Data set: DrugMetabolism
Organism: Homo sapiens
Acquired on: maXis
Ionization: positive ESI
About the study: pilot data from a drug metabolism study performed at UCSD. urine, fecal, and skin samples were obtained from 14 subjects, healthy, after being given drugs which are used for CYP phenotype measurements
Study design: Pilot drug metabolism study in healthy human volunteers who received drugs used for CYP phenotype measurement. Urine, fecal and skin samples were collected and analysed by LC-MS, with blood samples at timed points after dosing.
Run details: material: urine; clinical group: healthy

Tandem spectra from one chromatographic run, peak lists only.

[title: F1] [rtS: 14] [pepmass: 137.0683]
mass height
111.0615 1
119.0525 1
137.0686 100

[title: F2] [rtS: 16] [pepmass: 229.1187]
mass height
110.0564 5
114.0658 20
115.0680 19
132.0636 15
133.0720 7
149.0559 6
166.0892 5
169.0343 15
175.1486 5
176.0446 6
183.0722 5
199.0586 4
202.0547 4
204.9544 4
206.0373 5
210.0680 7
210.9525 5
211.0760 7
211.9378 6
211.9624 5
212.0875 7
213.0879 6
224.9035 5
229.1168 100

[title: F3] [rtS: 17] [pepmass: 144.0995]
mass height
83.0146 4
97.0700 3
98.0913 10
100.0709 2
120.0721 3
126.0195 2
133.0461 2
136.0466 2
144.0994 100

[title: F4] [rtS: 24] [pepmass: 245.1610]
mass height
102.0465 4
123.0883 5
128.9657 7
148.0453 6
157.0971 14
158.0784 5
159.0876 5
162.1250 5
172.1028 4
175.1130 8
185.0667 17
186.0637 5
187.1085 6
198.0947 5
203.1455 7
211.1214 6
225.9748 7
227.0150 8
228.0009 6
245.1603 100

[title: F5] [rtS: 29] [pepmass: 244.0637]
mass height
83.0838 13
123.0752 7
128.9853 6
150.0329 7
163.0640 13
168.0633 16
174.0421 8
174.9671 7
175.0245 5
180.9583 6
181.0238 5
181.0736 100
182.0717 24
184.9343 10
213.0640 11
216.9873 7
230.9280 5
244.0634 22

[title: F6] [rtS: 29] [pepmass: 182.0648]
mass height
116.9365 7
134.9396 6
137.0944 5
141.0441 5
141.9563 6
148.0350 7
157.9686 5
159.9661 26
164.0718 5
166.0258 6
167.0408 21
176.9804 7
177.9681 7
182.0657 100

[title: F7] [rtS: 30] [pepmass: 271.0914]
mass height
121.0247 5
122.0193 9
129.0607 4
133.0467 15
139.0466 100
140.0312 7
140.0516 18
142.0488 4
144.0656 4
151.1042 3
223.0659 6
234.9085 3
241.0106 4
244.9081 4
264.0508 5
267.9247 4

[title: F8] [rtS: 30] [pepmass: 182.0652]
mass height
115.9775 8
126.0252 53
127.0600 17
128.9683 9
131.9705 18
135.0032 13
138.0902 15
141.9530 34
144.0156 10
150.0143 12
155.0513 68
158.0298 15
158.9266 12
159.9686 66
161.9679 10
164.9820 14
165.0387 9
167.0524 10
168.0260 9
182.0671 100

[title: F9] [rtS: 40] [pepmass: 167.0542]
mass height
84.9489 1
102.9643 1
103.0500 1
110.0288 2
119.0755 1
120.0768 28
121.0813 3
123.0788 1
125.9802 2
131.0490 1
136.9359 1
143.9936 2
148.9953 1
149.0563 1
162.0014 1
167.0549 100

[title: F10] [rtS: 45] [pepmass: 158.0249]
mass height
98.9797 4
106.9865 16
107.9481 2
112.0158 4
112.0331 3
113.0178 4
116.9694 3
123.9633 2
124.9987 18
133.9740 5
135.9450 3
140.0167 4
140.9721 2
141.0919 4
146.9604 4
152.9979 3
158.0241 100

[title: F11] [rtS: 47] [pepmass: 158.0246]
mass height
106.9913 13
110.9999 6
113.0237 9
116.9706 6
133.9742 4
135.9401 5
139.0137 6
144.9844 4
158.0257 100

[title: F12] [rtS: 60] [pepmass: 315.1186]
mass height
105.0307 11
121.0213 2
149.0567 100
150.0618 11
155.1162 2
190.9552 3
204.0416 2
214.9607 2
215.9155 3
232.9272 2
255.0415 2
291.7902 3
298.0386 2
309.0963 2

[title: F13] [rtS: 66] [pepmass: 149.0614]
mass height
88.9456 58
105.0287 100
129.9770 49

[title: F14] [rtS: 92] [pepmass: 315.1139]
mass height
105.0301 13
137.0579 2
149.0570 100
150.0630 12
150.9594 2
154.9373 2
199.9140 2
223.0118 2
223.9168 4
256.9032 3
257.9879 2
274.9344 2
292.9043 3
302.8808 2

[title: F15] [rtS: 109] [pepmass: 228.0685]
mass height
90.9446 2
116.0615 2
132.0385 2
150.0513 3
152.0390 2
163.9406 1
177.9515 2
179.9563 2
181.9476 4
186.9511 3
198.0739 17
199.0778 3
215.9164 3
228.0679 100

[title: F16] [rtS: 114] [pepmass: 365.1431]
mass height
169.0795 96
190.0520 75
208.9048 100
243.1019 68
252.9207 79
267.0298 79
286.9523 68
295.0793 100
326.9655 86
363.1800 61

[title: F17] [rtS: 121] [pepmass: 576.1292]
mass height
105.0302 4
174.0201 6
180.0631 7
192.0317 10
210.0433 7
218.0123 6
219.0371 1
236.0202 9
254.0337 18
327.1033 7
328.1099 2
334.1607 1
337.1057 1
345.1162 5
346.1148 2
353.0890 1
353.3722 1
358.0713 1
371.0977 4
372.0908 1
383.0888 1
397.0079 1
397.0723 46
397.1652 1
398.0719 11
399.0722 3
415.0815 100
415.1518 1
415.5034 2
416.0862 18
417.0910 4
433.0916 2
456.0437 2
508.9833 1
510.0565 2
557.4167 1

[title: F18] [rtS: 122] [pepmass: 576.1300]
mass height
105.0317 3
174.0202 2
180.0639 6
181.0611 1
192.0303 5
210.0465 6
218.0106 6
228.0554 4
236.0248 19
237.0269 5
238.0212 1
254.0335 11
255.0344 4
272.0422 6
327.0946 5
328.1058 2
345.1128 2
346.1208 2
353.0802 3
354.1009 1
358.0571 2
371.0927 3
379.0598 3
396.4668 2
397.0697 51
397.2927 2
398.0790 11
399.0845 2
400.1010 2
415.0804 100
416.0849 28
417.0843 3
418.0868 3
419.0737 3
433.0882 3
453.0270 2

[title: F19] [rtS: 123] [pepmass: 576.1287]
mass height
105.0329 2
174.0218 3
178.0124 2
180.0440 4
180.0658 9
192.0348 4
210.0449 10
218.0096 7
228.0601 2
236.0222 6
254.0340 15
255.0333 2
263.1567 2
272.0415 5
291.9799 2
327.1030 7
339.0544 2
345.1193 5
349.0201 2
354.0537 2
355.0948 2
376.0725 3
383.0810 3
387.1483 2
397.0704 40
398.0840 7
398.1193 3
407.9840 2
414.0672 2
415.0826 100
416.0260 3
416.0814 20
417.0779 2
464.4716 2
470.0522 2
495.0642 2

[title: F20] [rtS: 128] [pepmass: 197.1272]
mass height
98.9823 7
124.1031 7
135.0086 5
156.9744 8
169.1321 22
170.1331 7
179.0787 5
179.9914 6
190.9623 6
197.1281 100

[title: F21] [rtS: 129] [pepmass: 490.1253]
mass height
149.0615 8
179.0081 7
243.0996 7
256.1217 8
302.1035 6
308.0597 7
313.8856 6
314.0942 98
314.9857 7
315.0977 20
316.0873 5
316.1717 7
336.8365 7
350.9951 6
351.0206 5
379.3989 6
401.8824 7
432.0745 6
441.1516 5
448.8517 6
451.0399 5
456.1672 7
487.1629 8
487.5388 7
490.1303 100

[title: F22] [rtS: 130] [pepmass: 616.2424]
mass height
122.0234 32
131.0873 11
159.1138 8
237.1631 8
238.9838 10
246.9854 12
251.9567 9
255.1777 62
256.1764 23
274.9315 10
283.1668 28
287.1062 36
288.9968 8
289.9398 13
301.1707 16
302.1877 17
303.0543 11
310.9463 8
312.0712 15
329.9575 13
334.1610 8
337.1030 9
349.9593 13
391.9789 12
393.9715 17
413.9764 12
422.2011 12
435.1354 11
455.9802 12
457.9897 9
475.9889 11
477.9801 10
540.0057 25
558.0135 8
583.1525 11
616.2431 100

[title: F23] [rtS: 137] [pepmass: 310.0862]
mass height
88.0340 1
130.0462 22
131.0488 2
166.0199 1
181.0415 100
182.0439 9
183.0364 4
199.0248 2
217.0400 1
231.0085 1
244.9752 2
262.9892 5
280.9987 5
286.0057 1
299.0064 3
304.0131 3
310.0836 14

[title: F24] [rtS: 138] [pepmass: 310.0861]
mass height
84.0415 2
130.0472 30
131.0598 2
134.0443 2
162.9902 1
181.0412 100
182.0438 10
183.0382 4
195.9448 2
196.0578 1
199.0276 3
202.0110 2
209.1339 1
216.0925 1
217.0343 1
224.9894 1
244.9897 2
245.9843 1
251.0904 1
262.9860 5
265.1007 1
280.9747 1
281.0016 7
282.0098 1
285.0316 1
286.0067 4
299.0115 2
304.0151 4
308.2217 2
310.0866 17

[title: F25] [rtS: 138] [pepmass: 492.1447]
mass height
135.0520 7
150.0992 7
150.1270 2
182.0603 18
215.1064 3
232.9955 2
283.1044 5
283.1513 2
284.1303 2
285.0806 2
286.0888 3
288.0009 2
288.9612 3
306.9618 3
307.0145 2
311.0841 3
314.0947 10
314.1261 4
316.1154 32
317.1176 6
318.0852 4
318.1187 4
318.9234 2
329.9920 3
336.9424 2
337.1048 5
350.1212 3
375.6704 4
379.0853 2
449.0162 3
454.9766 2
455.0840 2
469.0325 2
489.3065 2
490.1321 4
492.1448 100

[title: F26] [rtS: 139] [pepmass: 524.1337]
mass height
129.0465 3
135.0527 5
136.0504 3
150.0901 7
151.0962 13
166.0778 3
167.0636 3
168.1018 5
181.0110 3
182.0606 8
183.0627 7
198.0245 3
214.0541 9
235.1151 3
272.9384 2
284.1370 14
285.1523 3
293.0037 2
312.1345 4
313.1421 5
320.9943 2
337.0865 3
342.0039 3
346.1241 73
347.1202 4
348.1063 42
349.1086 11
373.3883 5
388.0904 3
409.0907 3
443.9437 4
456.9025 3
489.1244 3
494.1874 3
522.1530 100
524.1359 78

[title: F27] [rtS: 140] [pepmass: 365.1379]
mass height
164.0148 3
225.2530 5
232.0710 4
235.0223 5
243.1035 3
282.0175 5
291.9616 4
323.0401 3
324.9914 2
335.1850 2
345.0966 3
362.9389 3
363.1588 10
365.1380 100

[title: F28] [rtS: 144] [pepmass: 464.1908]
mass height
89.0215 3
90.0852 1
129.0620 2
153.0658 5
181.0512 2
182.0684 4
199.0741 100
200.0743 15
201.0827 3
208.0572 1
213.0255 2
213.0912 25
214.0943 4
216.1030 2
248.0329 2
269.1924 1
290.0707 3
308.0394 3
326.8796 2
328.1354 2
335.0348 2
337.0223 1
375.1096 3
401.1188 2
401.9350 2
402.1073 3
437.3503 1
452.2336 2
464.1968 3

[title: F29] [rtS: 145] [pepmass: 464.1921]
mass height
152.0568 1
153.0683 3
181.0643 2
182.0626 1
199.0724 11
213.0907 100
214.0940 11
215.0975 2
464.1916 3

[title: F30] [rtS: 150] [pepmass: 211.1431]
mass height
149.0565 8
154.0588 5
183.1461 16
192.0971 7
196.0295 4
197.0736 7
208.0162 4
211.1443 100

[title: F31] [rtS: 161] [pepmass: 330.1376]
mass height
105.0300 14
110.9702 5
123.1021 8
149.0575 100
150.0552 6
153.0528 15
168.2188 8
171.0593 9
191.1112 8
193.1222 6
194.1150 5
195.0131 7
200.1494 8
209.1177 21
221.1357 6
233.1361 6
242.9365 7
250.9370 7
253.0834 5
269.0392 9
269.1920 10
284.1396 14
287.1275 5
291.1272 8
292.8937 5
293.1400 5
308.0336 14
310.0552 6
311.0959 5
311.2100 8
314.1209 7
314.1789 6
328.2169 5
330.1371 23

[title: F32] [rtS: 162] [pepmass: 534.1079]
mass height
84.0754 7
122.0271 6
137.1068 9
175.0366 5
182.0448 8
234.0602 10
250.0505 6
273.0216 5
278.0373 6
289.0540 6
291.0659 10
294.0543 8
300.0828 7
311.0474 10
312.0639 9
314.0506 6
327.8490 5
337.1044 14
340.0647 63
341.0735 10
342.0617 19
345.0644 6
358.0703 40
359.0727 7
360.0570 9
360.0887 11
400.0544 6
407.9153 6
429.0889 6
432.4676 6
474.8107 7
484.9229 6
497.4540 7
502.0342 7
517.1084 7
534.1099 100

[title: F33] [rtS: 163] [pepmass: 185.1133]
mass height
79.0161 8
88.0714 6
118.9393 5
120.0244 8
121.0704 8
127.0927 7
129.0694 7
132.9727 6
142.9612 7
144.9927 12
146.9616 5
159.9671 8
161.9636 5
162.9630 8
163.1168 4
163.9278 4
164.1155 4
167.0576 10
173.0231 6
176.9667 7
179.9512 8
181.1225 21
185.1142 100

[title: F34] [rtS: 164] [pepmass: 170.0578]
mass height
109.0972 7
113.9558 6
115.0438 6
119.9270 5
123.1097 7
128.9851 6
134.9590 6
135.1175 6
151.0915 8
170.0581 100

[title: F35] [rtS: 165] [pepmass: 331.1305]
mass height
129.0500 1
149.0567 12
150.0609 1
150.0905 3
175.0221 1
204.0426 1
207.1013 1
211.1161 1
230.1403 1
234.9084 1
242.1045 1
242.9601 1
253.1091 1
256.0273 1
258.1327 2
266.9808 1
267.1027 1
271.1019 1
271.1321 1
272.1443 2
273.1515 1
281.0938 1
283.1252 5
283.1576 1
284.9005 1
297.1394 1
298.1516 2
299.1654 1
300.0760 1
304.1280 1
306.9368 1
308.9075 1
316.1083 2
325.0605 1
329.2172 1
331.1299 100

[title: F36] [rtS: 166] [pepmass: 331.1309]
mass height
105.0307 1
120.0757 1
143.1085 1
148.0740 1
149.0571 22
150.0621 1
165.0375 1
171.1221 1
187.1035 1
188.1144 1
207.1033 1
231.0896 1
233.0754 1
245.1304 1
258.1350 2
271.9111 1
272.1473 1
273.0844 1
273.1608 2
278.9205 1
283.1277 5
284.1321 2
286.1526 1
290.9119 1
297.1447 1
298.1498 3
300.1609 1
301.1686 1
310.0268 1
312.9170 1
314.0938 1
315.0977 4
316.1088 2
329.1378 1
329.2211 1
331.1305 100

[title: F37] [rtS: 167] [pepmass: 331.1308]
mass height
120.0740 1
148.0697 1
149.0571 18
150.0539 1
150.0861 2
165.0248 1
182.0480 1
183.0538 1
184.9283 1
201.0645 1
205.1266 1
207.1053 1
215.0553 1
229.0339 1
237.0278 1
253.1107 1
254.1262 1
255.1355 1
268.0549 1
268.1021 1
271.1371 1
272.1456 1
283.1230 4
286.0665 1
286.9731 1
287.0857 1
297.1407 1
298.1511 1
301.0790 1
313.1667 1
315.0955 1
316.1027 1
317.1002 1
318.0228 1
329.1112 1
331.1307 100

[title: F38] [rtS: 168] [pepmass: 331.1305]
mass height
113.9623 1
124.0795 1
130.0602 1
149.0569 16
150.0812 1
151.0899 1
152.0854 1
166.1105 2
170.0590 1
178.1275 1
180.0454 1
220.0898 1
230.1355 1
255.1301 1
256.1181 1
257.1287 1
258.1295 2
259.1460 1
272.0798 1
272.1454 2
273.1614 1
283.0970 1
283.1249 1
284.1641 1
285.0928 1
295.1380 1
297.1398 1
298.1521 3
299.1087 1
299.1606 2
301.0847 1
312.1516 1
315.1212 1
316.1102 2
329.2123 1
331.1290 100

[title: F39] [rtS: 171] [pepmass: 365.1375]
mass height
101.0146 4
105.0309 4
106.0624 2
109.0592 2
137.0614 3
139.0943 2
149.0693 21
150.0884 17
151.0943 5
152.0869 14
153.1230 3
154.0825 5
155.0892 2
166.0862 8
168.0294 4
168.0970 12
168.1263 3
169.1042 6
179.0247 5
183.0390 2
184.0959 12
185.1045 5
194.0498 5
197.0211 2
198.0386 4
208.9970 3
214.0514 8
215.0639 3
216.0545 4
218.0425 2
241.0594 3
265.0923 2
269.2165 3
272.8897 2
285.0887 3
365.1353 100

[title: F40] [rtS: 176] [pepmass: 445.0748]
mass height
128.0780 4
151.0999 8
152.0826 10
175.1576 5
182.0598 100
205.1584 3
212.0935 5
216.1172 6
235.1731 6
242.1259 3
244.8791 3
267.0298 4
271.0976 7
274.1397 3
283.1297 3
284.8560 4
285.1462 5
299.1607 10
300.1680 16
301.1767 6
301.2149 6
302.1683 7
310.9032 5
323.2603 3
343.1017 6
345.1349 4
346.0887 4
346.1598 4
349.0497 4
350.9223 4
365.1204 30
367.1078 6
394.9230 3
409.0430 5
423.8415 4
442.3578 6
